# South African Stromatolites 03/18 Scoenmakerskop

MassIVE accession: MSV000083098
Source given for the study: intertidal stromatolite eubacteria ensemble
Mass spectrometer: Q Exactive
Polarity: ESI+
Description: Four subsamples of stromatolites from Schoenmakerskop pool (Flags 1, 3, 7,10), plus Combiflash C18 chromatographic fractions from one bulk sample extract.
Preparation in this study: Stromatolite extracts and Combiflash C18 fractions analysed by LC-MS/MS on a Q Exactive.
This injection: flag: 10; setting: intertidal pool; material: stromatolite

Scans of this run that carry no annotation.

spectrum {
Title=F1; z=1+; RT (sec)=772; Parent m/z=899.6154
545.2209 -> I=11
591.5334 -> I=21
605.2393 -> I=17
623.2518 -> I=5
767.5648 -> I=100
}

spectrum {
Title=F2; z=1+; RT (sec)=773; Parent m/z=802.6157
140.0683 -> I=77
377.3040 -> I=8
399.2891 -> I=4
417.2974 -> I=31
681.5439 -> I=100
685.5404 -> I=7
699.5310 -> I=6
715.5165 -> I=46
740.6118 -> I=14
802.6153 -> I=70
}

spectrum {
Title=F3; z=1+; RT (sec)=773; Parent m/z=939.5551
497.1821 -> I=16
514.2354 -> I=6
552.2102 -> I=7
556.1953 -> I=99
567.2387 -> I=11
569.2079 -> I=8
570.2238 -> I=7
585.2442 -> I=11
597.2125 -> I=6
603.5327 -> I=7
611.2283 -> I=5
629.2290 -> I=100
661.2629 -> I=43
939.5594 -> I=30
}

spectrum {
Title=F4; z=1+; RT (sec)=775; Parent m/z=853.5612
493.2599 -> I=9
507.2775 -> I=5
537.2876 -> I=9
553.3157 -> I=7
563.2995 -> I=5
580.3051 -> I=29
581.3129 -> I=100
853.5631 -> I=63
}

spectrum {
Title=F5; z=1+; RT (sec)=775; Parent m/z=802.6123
91.9062 -> I=4
140.0682 -> I=70
326.3036 -> I=4
329.2105 -> I=5
347.2194 -> I=4
377.3052 -> I=5
417.2966 -> I=25
681.5428 -> I=100
685.5381 -> I=8
699.5258 -> I=6
715.5150 -> I=44
740.6104 -> I=13
802.6133 -> I=73
}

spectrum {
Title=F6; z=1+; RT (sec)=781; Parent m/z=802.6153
140.0683 -> I=60
377.3046 -> I=4
417.2982 -> I=28
681.5433 -> I=100
685.5319 -> I=7
715.5215 -> I=36
740.6169 -> I=13
802.6197 -> I=57
}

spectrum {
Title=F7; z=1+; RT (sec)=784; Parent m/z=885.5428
475.2124 -> I=8
547.2349 -> I=55
549.2502 -> I=29
606.2490 -> I=14
607.2559 -> I=100
608.2637 -> I=18
609.2712 -> I=11
}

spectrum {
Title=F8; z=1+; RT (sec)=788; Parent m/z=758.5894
113.0598 -> I=7
184.0735 -> I=9
389.2674 -> I=4
671.5226 -> I=94
684.5553 -> I=18
758.5909 -> I=100
}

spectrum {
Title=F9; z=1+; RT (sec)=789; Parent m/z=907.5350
512.2200 -> I=10
521.2166 -> I=5
553.2216 -> I=54
555.2369 -> I=100
555.3651 -> I=4
599.2270 -> I=8
629.2328 -> I=21
631.2564 -> I=24
907.5377 -> I=24
}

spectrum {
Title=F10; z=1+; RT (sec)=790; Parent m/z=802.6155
140.0683 -> I=68
377.3056 -> I=5
417.2983 -> I=26
681.5429 -> I=100
685.5409 -> I=6
715.5442 -> I=29
740.6129 -> I=11
802.6178 -> I=60
}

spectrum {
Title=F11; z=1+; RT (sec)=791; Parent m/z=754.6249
100.0760 -> I=3
118.0862 -> I=18
236.1502 -> I=6
252.1444 -> I=68
428.3738 -> I=3
472.3648 -> I=13
490.3752 -> I=20
498.3776 -> I=14
516.3898 -> I=30
667.5090 -> I=6
754.6224 -> I=100
}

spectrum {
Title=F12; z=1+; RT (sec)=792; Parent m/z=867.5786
81.0701 -> I=5
91.9045 -> I=4
181.8017 -> I=5
489.8582 -> I=4
507.2759 -> I=16
521.2905 -> I=8
523.3080 -> I=6
549.3195 -> I=8
551.3016 -> I=34
577.3185 -> I=43
594.3214 -> I=47
595.3276 -> I=82
785.8970 -> I=4
867.5787 -> I=100
}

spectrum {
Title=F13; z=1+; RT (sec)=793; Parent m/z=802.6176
140.0683 -> I=73
377.3033 -> I=7
417.2976 -> I=26
681.5430 -> I=100
685.5374 -> I=9
715.5482 -> I=27
740.6146 -> I=11
802.6178 -> I=65
}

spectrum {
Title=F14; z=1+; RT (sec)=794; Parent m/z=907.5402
512.2155 -> I=6
521.2170 -> I=10
553.2278 -> I=7
555.2371 -> I=100
581.2362 -> I=6
582.2424 -> I=5
596.2634 -> I=6
631.2522 -> I=8
907.5352 -> I=11
}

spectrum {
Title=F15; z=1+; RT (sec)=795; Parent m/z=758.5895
85.0285 -> I=4
113.0594 -> I=5
184.0735 -> I=7
671.5222 -> I=84
684.5543 -> I=19
690.4684 -> I=6
758.5916 -> I=100
}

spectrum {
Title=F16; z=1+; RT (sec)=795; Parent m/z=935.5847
451.2546 -> I=9
465.2298 -> I=8
519.2369 -> I=9
536.2434 -> I=9
537.2485 -> I=9
551.2676 -> I=37
553.2800 -> I=10
565.2483 -> I=7
639.2810 -> I=45
657.2919 -> I=24
935.5895 -> I=100
}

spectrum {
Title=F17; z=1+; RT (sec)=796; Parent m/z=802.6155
140.0682 -> I=72
377.3062 -> I=6
399.2897 -> I=5
417.2980 -> I=29
681.5428 -> I=100
685.5378 -> I=8
715.5491 -> I=30
740.6176 -> I=12
802.6170 -> I=67
}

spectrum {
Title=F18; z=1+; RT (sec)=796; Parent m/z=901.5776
475.2131 -> I=6
485.2369 -> I=16
503.2444 -> I=11
515.2444 -> I=16
531.2389 -> I=68
549.2512 -> I=8
559.2335 -> I=29
563.2662 -> I=79
591.2606 -> I=100
622.2777 -> I=10
623.2877 -> I=78
}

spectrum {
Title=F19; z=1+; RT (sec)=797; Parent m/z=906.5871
481.2230 -> I=8
493.2241 -> I=52
519.2397 -> I=17
521.2186 -> I=100
523.2354 -> I=10
552.2370 -> I=15
553.2252 -> I=73
554.2250 -> I=79
563.2271 -> I=11
580.2299 -> I=16
581.2410 -> I=32
595.2543 -> I=47
596.2630 -> I=15
906.5883 -> I=80
}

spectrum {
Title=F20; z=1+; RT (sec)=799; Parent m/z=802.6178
140.0683 -> I=77
377.3086 -> I=4
417.2980 -> I=26
681.5430 -> I=100
685.5416 -> I=8
699.5536 -> I=5
715.5493 -> I=28
740.6119 -> I=12
802.6179 -> I=73
}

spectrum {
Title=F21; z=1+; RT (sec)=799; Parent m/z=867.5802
291.7390 -> I=5
507.2735 -> I=5
521.2872 -> I=7
551.2735 -> I=11
567.3291 -> I=7
577.3168 -> I=5
594.3226 -> I=23
595.3283 -> I=100
867.5772 -> I=64
}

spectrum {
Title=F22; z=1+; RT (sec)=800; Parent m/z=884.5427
475.2133 -> I=42
533.2165 -> I=7
535.2336 -> I=13
547.2342 -> I=22
548.2378 -> I=21
565.2482 -> I=3
593.2397 -> I=40
607.2532 -> I=21
608.2618 -> I=70
884.5446 -> I=100
}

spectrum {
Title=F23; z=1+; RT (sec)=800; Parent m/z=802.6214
140.0683 -> I=78
377.3046 -> I=5
417.2971 -> I=30
681.5433 -> I=100
685.5362 -> I=10
715.5480 -> I=31
740.6106 -> I=12
802.6199 -> I=72
}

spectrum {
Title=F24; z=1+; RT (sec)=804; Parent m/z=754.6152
100.0758 -> I=2
118.0863 -> I=12
216.1236 -> I=2
236.1501 -> I=7
252.1445 -> I=49
472.3607 -> I=7
474.3801 -> I=3
490.3740 -> I=15
498.3776 -> I=13
516.3903 -> I=19
667.4917 -> I=3
736.6071 -> I=7
754.6140 -> I=100
}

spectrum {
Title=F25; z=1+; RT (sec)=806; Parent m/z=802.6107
140.0683 -> I=67
377.3047 -> I=7
417.2981 -> I=22
681.5428 -> I=100
685.5399 -> I=6
699.5537 -> I=6
715.5493 -> I=32
740.6132 -> I=11
802.6191 -> I=65
}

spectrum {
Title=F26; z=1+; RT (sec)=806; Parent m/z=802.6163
140.0683 -> I=68
377.3057 -> I=6
417.2986 -> I=28
681.5430 -> I=100
685.5390 -> I=9
699.5558 -> I=5
715.5483 -> I=38
740.6149 -> I=14
802.6179 -> I=71
}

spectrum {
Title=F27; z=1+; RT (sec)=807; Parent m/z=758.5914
113.0599 -> I=5
391.2817 -> I=4
417.2982 -> I=5
673.5380 -> I=100
686.5687 -> I=21
}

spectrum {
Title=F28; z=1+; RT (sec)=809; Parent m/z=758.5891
85.0287 -> I=4
113.0598 -> I=7
184.0733 -> I=9
236.1495 -> I=11
389.2669 -> I=3
671.5225 -> I=80
684.5535 -> I=16
690.4664 -> I=7
758.5917 -> I=100
}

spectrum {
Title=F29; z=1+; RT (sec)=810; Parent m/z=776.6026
95.0857 -> I=6
140.0681 -> I=60
236.1490 -> I=8
299.2587 -> I=11
313.2768 -> I=5
327.2923 -> I=5
391.2811 -> I=12
417.2981 -> I=14
655.5275 -> I=100
659.5222 -> I=9
673.5352 -> I=5
689.5322 -> I=38
714.6010 -> I=15
776.5967 -> I=64
}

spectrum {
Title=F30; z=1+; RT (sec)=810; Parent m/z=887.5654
477.2290 -> I=16
478.2333 -> I=9
479.2441 -> I=13
533.2551 -> I=23
549.2506 -> I=48
551.2663 -> I=100
591.2617 -> I=11
592.2683 -> I=12
593.2747 -> I=11
608.2642 -> I=16
609.2697 -> I=54
610.2797 -> I=67
611.2870 -> I=34
887.5625 -> I=97
}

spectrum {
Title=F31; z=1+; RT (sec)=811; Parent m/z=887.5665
477.2291 -> I=21
478.2319 -> I=13
479.2429 -> I=16
503.2473 -> I=14
533.2555 -> I=13
549.2496 -> I=49
551.2659 -> I=81
591.2571 -> I=24
593.2741 -> I=19
608.2564 -> I=29
609.2707 -> I=44
610.2775 -> I=71
611.2859 -> I=30
887.5624 -> I=100
}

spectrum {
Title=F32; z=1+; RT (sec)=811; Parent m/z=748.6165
81.0702 -> I=5
85.1015 -> I=6
95.0856 -> I=4
116.0709 -> I=5
189.0912 -> I=100
299.2586 -> I=19
313.2752 -> I=7
406.3323 -> I=6
407.3347 -> I=8
446.3835 -> I=5
551.5399 -> I=14
627.4966 -> I=6
661.5380 -> I=10
}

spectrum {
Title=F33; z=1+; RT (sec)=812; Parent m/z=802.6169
140.0683 -> I=72
377.3051 -> I=6
417.2984 -> I=27
681.5436 -> I=100
685.5381 -> I=7
699.5594 -> I=6
715.5489 -> I=34
740.6156 -> I=13
802.6194 -> I=60
}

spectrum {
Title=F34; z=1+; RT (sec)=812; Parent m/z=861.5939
449.1984 -> I=9
463.2128 -> I=16
464.2212 -> I=5
475.2111 -> I=12
517.2233 -> I=7
535.2358 -> I=25
536.2404 -> I=7
551.2641 -> I=7
552.2736 -> I=6
567.2654 -> I=4
582.2857 -> I=23
583.2927 -> I=51
843.6018 -> I=12
861.5999 -> I=100
}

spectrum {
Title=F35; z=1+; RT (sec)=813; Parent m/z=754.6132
100.0757 -> I=2
118.0863 -> I=10
187.1331 -> I=2
236.1494 -> I=3
252.1443 -> I=36
454.3912 -> I=2
472.3641 -> I=7
490.3743 -> I=13
498.3788 -> I=10
516.3891 -> I=15
667.4919 -> I=9
680.5270 -> I=2
736.6057 -> I=5
754.6027 -> I=100
}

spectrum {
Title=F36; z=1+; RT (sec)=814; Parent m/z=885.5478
460.2246 -> I=4
475.2094 -> I=7
533.2560 -> I=11
547.2338 -> I=22
548.2429 -> I=5
549.2490 -> I=54
593.2756 -> I=4
607.2556 -> I=17
608.2628 -> I=20
609.2709 -> I=100
825.5403 -> I=6
885.5386 -> I=67
}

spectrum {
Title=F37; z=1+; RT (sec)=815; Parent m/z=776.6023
140.0683 -> I=56
236.1494 -> I=6
299.2575 -> I=8
327.2904 -> I=4
355.3220 -> I=5
391.2823 -> I=8
417.2997 -> I=12
579.5284 -> I=5
655.5275 -> I=100
659.5209 -> I=5
673.5374 -> I=8
689.5319 -> I=43
714.5968 -> I=13
776.5995 -> I=68
}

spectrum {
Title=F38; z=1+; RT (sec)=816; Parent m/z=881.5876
81.0702 -> I=5
300.7863 -> I=4
327.0273 -> I=4
498.2526 -> I=4
503.2797 -> I=5
521.2927 -> I=8
535.3091 -> I=4
563.3392 -> I=6
565.3242 -> I=20
591.3318 -> I=40
603.2845 -> I=7
608.3342 -> I=32
609.3433 -> I=79
881.5887 -> I=100
}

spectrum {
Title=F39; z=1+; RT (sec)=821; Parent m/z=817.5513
140.0680 -> I=8
335.9030 -> I=2
353.2665 -> I=5
418.3017 -> I=2
463.2451 -> I=3
591.4930 -> I=18
630.3222 -> I=3
681.5601 -> I=4
696.5641 -> I=12
730.5658 -> I=3
771.5532 -> I=4
773.5316 -> I=11
799.5526 -> I=17
817.5588 -> I=100
}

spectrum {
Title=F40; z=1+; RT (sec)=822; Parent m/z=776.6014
98.0968 -> I=8
140.0683 -> I=69
184.0737 -> I=7
236.1491 -> I=5
351.2895 -> I=6
391.2817 -> I=11
409.3785 -> I=12
417.2987 -> I=14
655.5275 -> I=100
659.5215 -> I=5
673.5417 -> I=6
689.5334 -> I=37
714.5994 -> I=15
776.6011 -> I=70
}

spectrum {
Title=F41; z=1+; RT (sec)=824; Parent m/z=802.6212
140.0683 -> I=73
184.0735 -> I=22
377.3057 -> I=4
417.2975 -> I=26
681.5432 -> I=100
685.5341 -> I=8
699.5519 -> I=6
715.5461 -> I=29
734.4745 -> I=5
740.6205 -> I=13
802.6179 -> I=66
}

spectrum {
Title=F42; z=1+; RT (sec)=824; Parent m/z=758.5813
86.0965 -> I=9
184.0734 -> I=100
671.5228 -> I=26
684.5537 -> I=5
758.5924 -> I=25
}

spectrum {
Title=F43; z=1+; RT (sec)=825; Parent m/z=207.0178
115.9641 -> I=100
116.9720 -> I=6
133.9746 -> I=38
156.9907 -> I=10
165.9910 -> I=8
184.0016 -> I=16
}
